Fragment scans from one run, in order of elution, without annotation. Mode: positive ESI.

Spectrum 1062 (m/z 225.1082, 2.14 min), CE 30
m/z	Relative intensity
101.0089	178
119.0193	819
119.8721	99
137.0295	299
142.0350	999
160.0455	322
161.0659	350
179.0762	248

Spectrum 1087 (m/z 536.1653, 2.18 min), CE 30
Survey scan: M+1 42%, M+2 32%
m/z	Relative intensity
134.9432	268
194.9744	254
270.3271	332
299.0618	999
331.2378	300
415.0406	342
422.9386	312

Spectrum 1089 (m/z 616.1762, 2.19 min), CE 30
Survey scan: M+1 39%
m/z	Relative intensity
55.0361	128
89.0872	137
120.8405	150
133.9276	148
151.1157	146
219.0150	158
482.7989	166
557.1619	725
616.1765	999

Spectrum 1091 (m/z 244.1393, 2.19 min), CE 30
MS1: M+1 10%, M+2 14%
m/z	Relative intensity
101.0090	255
119.0193	999
137.0293	439
142.0349	571
160.0451	275
161.0660	956
176.9476	59
179.0395	49
179.0765	600
184.0821	80
235.8815	51

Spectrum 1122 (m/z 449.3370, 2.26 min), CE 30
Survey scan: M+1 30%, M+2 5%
m/z	Relative intensity
59.0614	999
91.5508	28

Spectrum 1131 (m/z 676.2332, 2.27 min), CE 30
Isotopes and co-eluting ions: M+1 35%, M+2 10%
m/z	Relative intensity
53.0377	37
82.0511	43
154.9998	50
185.2217	49
203.8367	51
245.9070	53
306.9996	44
378.2070	53
518.8744	58
557.1666	271
581.0909	48
616.1765	999

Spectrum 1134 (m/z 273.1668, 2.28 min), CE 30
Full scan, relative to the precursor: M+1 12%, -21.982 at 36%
m/z	Relative intensity
73.4252	41
77.3548	45
91.5501	92
91.5554	138
104.2954	50
109.9103	48
110.6241	50
199.3567	49
254.3919	59
273.1668	999

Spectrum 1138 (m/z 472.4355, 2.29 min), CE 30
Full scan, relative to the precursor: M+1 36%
m/z	Relative intensity
68.0987	36
100.1241	38
102.1282	999
148.9856	45

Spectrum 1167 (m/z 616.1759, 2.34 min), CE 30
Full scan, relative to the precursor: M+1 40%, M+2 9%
m/z	Relative intensity
76.8404	236
91.5558	429
101.8989	229
102.7175	252
117.2056	275
557.1630	700
616.1747	999

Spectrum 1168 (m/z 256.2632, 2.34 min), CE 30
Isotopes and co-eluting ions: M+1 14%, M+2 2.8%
m/z	Relative intensity
89.0606	143
154.1275	135
200.0014	172
256.2627	999

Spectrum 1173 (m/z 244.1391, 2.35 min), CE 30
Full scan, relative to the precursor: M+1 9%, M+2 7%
m/z	Relative intensity
101.0090	276
119.0192	999
137.0295	426
138.0886	74
142.0350	728
160.0455	282
161.0659	692
179.0767	574
184.0824	129
203.1135	74

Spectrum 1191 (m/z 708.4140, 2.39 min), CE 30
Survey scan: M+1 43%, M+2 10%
m/z	Relative intensity
88.1127	999

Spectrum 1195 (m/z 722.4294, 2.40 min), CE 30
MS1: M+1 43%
m/z	Relative intensity
60.0819	44
102.1282	999

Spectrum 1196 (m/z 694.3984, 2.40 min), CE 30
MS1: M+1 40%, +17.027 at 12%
m/z	Relative intensity
74.0973	999
275.7051	20
621.3088	37

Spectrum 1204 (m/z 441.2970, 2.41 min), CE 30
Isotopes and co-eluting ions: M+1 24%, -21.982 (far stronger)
m/z	Relative intensity
54.1340	197
55.3823	190
60.9056	249
75.6249	217
91.5509	740
91.5569	602
120.9761	269
129.8204	228
352.5094	267
441.2965	999

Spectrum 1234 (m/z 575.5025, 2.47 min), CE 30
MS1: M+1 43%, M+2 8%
m/z	Relative intensity
57.0708	614
67.0551	622
69.0706	293
71.0864	446
81.0705	918
85.1018	424
95.0860	999
97.1019	262
109.1015	519
132.0841	254
134.8534	284
259.8555	300
575.5021	712

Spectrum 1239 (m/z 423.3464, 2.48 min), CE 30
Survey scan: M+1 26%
m/z	Relative intensity
57.0680	375
57.0708	999
58.0612	441
60.0858	404
71.0864	927
165.0921	716
382.2034	589

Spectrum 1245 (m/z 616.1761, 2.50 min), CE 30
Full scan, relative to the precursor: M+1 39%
m/z	Relative intensity
63.0678	172
81.9398	146
165.0914	188
167.9881	162
368.4018	211
557.1624	582
574.3003	212
616.1727	999

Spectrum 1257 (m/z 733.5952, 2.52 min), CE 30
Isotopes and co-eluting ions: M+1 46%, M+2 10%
m/z	Relative intensity
86.0970	54
125.0002	29
184.0734	999

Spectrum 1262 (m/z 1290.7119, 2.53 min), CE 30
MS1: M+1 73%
m/z	Relative intensity
514.2310	43
557.1599	58
616.0778	68
616.1763	999
799.2382	94
863.3508	48

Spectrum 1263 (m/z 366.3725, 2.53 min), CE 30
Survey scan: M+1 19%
m/z	Relative intensity
77.9944	106
217.8059	124
284.2950	986
366.3724	999

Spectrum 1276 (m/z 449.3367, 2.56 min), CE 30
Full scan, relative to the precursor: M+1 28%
m/z	Relative intensity
59.0614	999
100.0170	59
117.9959	56
299.7193	51
350.2665	64

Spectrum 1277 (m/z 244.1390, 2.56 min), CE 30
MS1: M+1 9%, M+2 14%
m/z	Relative intensity
101.0090	264
119.0193	999
137.0295	506
142.0351	645
150.8311	78
160.0462	192
161.0659	773
175.8766	80
179.0765	660

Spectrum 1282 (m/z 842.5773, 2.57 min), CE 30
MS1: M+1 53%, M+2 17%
m/z	Relative intensity
59.0614	999
91.5515	62

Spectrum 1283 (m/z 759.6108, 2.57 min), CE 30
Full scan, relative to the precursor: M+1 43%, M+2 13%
m/z	Relative intensity
53.9009	54
54.9106	70
184.0736	999
221.1450	84
232.1116	77
399.4877	83
483.0341	89

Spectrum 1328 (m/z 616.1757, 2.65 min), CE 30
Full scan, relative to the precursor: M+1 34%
m/z	Relative intensity
55.0657	181
58.0280	177
85.9688	248
103.0975	237
138.9933	221
163.9929	252
383.9777	257
415.1766	283
557.1642	510
616.1787	999

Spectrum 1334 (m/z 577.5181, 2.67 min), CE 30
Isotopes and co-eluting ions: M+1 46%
m/z	Relative intensity
56.0018	193
57.0707	605
57.9267	192
67.0551	366
69.0707	612
71.0863	670
77.9666	236
81.0706	653
83.0861	566
85.1019	496
95.0862	999
97.1018	359
109.1019	434
123.1175	192
135.1172	337
162.0211	205
376.9569	237
520.6857	229
577.5173	868

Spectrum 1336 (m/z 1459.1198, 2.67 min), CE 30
m/z	Relative intensity
125.0003	47
184.0733	999
756.5533	21

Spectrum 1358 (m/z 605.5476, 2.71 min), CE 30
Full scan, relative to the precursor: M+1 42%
m/z	Relative intensity
55.0552	339
57.0708	750
69.0707	620
71.0864	886
81.0707	592
83.0863	531
85.1021	504
95.0860	999
97.1014	580
109.1016	672
121.1010	275
125.1237	300
161.9069	284
262.2725	283
382.2894	288
605.5491	983

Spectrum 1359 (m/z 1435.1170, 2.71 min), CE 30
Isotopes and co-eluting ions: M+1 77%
m/z	Relative intensity
124.9996	43
184.0734	999

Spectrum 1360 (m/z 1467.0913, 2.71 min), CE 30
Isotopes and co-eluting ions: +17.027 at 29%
m/z	Relative intensity
125.0001	61
184.0733	999
185.0769	57
459.9939	22
616.8311	22
759.8385	20
775.0935	25
1168.7551	20

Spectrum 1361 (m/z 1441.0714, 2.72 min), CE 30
m/z	Relative intensity
125.0007	42
153.9202	51
184.0733	999
340.9940	54
384.7063	52
471.2315	57
580.4113	51
606.3983	54

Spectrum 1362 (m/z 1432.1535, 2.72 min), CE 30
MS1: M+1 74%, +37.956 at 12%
m/z	Relative intensity
105.8648	40
125.0003	57
184.0732	999
270.3003	43
503.8052	42
555.3102	48
808.0090	43

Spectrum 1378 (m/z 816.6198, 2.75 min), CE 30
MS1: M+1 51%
m/z	Relative intensity
86.0971	50
184.0733	999
631.5628	29
758.5715	23

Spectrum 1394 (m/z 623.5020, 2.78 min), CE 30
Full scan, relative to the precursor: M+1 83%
m/z	Relative intensity
57.0709	949
86.9777	678
93.0705	700
147.9473	726
153.0939	668
197.1678	999
339.3164	720
381.8527	865
604.8052	834

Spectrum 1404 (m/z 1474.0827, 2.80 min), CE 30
m/z	Relative intensity
125.0001	62
184.0735	999
185.0768	37
758.5629	46
759.5657	41

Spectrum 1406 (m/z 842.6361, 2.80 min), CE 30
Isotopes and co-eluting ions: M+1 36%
m/z	Relative intensity
86.0973	60
102.1281	27
184.0734	999

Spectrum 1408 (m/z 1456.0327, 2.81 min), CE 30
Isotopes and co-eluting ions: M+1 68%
m/z	Relative intensity
123.1173	58
184.0734	237
203.1792	92
207.9759	63
313.2738	327
338.9287	70
381.0324	68
519.6724	85
575.5034	999
599.5035	643
687.3434	68

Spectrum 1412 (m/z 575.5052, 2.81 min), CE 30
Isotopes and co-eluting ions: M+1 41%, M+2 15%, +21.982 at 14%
m/z	Relative intensity
57.0708	840
67.0551	767
73.0874	586
81.0708	944
85.8718	570
95.0857	779
109.1016	999
130.8632	628
276.7522	802
339.0131	678
413.7497	654
575.5013	991

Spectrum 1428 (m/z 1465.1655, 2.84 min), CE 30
m/z	Relative intensity
125.0001	32
184.0734	999
762.5813	23

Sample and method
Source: Homo sapiens
Acquired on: Thermo Q Exactive Orbitrap
Method: reversed-phase C18, positive mode
Clinical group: MSUD after liver transplant
Extract: methanol
Material: whole blood
This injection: chromatography: Reversed phase; Phenomenex Kinetex C18 (30 x 2.1mm,1.7um); sample source: Whole blood
Study: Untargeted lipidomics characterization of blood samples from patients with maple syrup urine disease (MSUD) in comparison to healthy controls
